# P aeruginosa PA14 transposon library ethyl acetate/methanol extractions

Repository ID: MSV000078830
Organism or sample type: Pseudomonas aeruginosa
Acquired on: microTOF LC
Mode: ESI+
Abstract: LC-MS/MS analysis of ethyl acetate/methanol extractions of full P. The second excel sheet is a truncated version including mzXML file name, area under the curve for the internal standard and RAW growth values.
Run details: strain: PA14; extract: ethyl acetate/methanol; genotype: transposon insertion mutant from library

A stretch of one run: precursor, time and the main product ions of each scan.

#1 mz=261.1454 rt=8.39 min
129.053;12.76,
130.061;17.87,
147.063;18.38,
175.065;100.00,
176.060;15.82,
259.151;14.29

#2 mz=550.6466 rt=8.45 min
275.269;28.79,
296.321;57.58,
297.342;28.79,
298.222;31.83,
298.351;100.00,
331.322;31.83,
413.214;42.42,
509.386;75.77,
510.381;39.41,
511.437;34.85,
548.332;40.90

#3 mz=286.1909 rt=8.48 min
146.057;10.09,
147.063;15.13,
159.071;11.34,
160.069;12.60,
162.051;13.44,
174.054;55.46,
175.064;100.00,
176.079;9.66,
184.076;9.66,
185.081;8.82,
186.056;45.80,
187.060;19.32,
188.073;27.73,
189.073;12.18,
193.073;10.09,
198.092;11.34,
200.067;24.79,
202.082;12.60,
226.216;11.76,
228.137;9.66,
284.333;28.15

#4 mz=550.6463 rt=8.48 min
149.134;26.39,
152.146;30.77,
159.981;27.48,
201.163;25.28,
296.300;35.17,
298.345;100.00,
313.178;28.59,
334.231;36.28,
392.998;24.19,
459.372;23.08,
482.498;26.39,
506.406;23.08,
508.388;28.59,
509.398;23.08,
511.406;35.17,
527.390;25.28

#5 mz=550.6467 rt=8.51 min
229.159;30.51,
260.160;26.31,
296.333;24.20,
298.348;100.00,
299.347;26.31,
336.858;28.41,
357.413;29.47,
507.362;23.16,
548.335;34.73
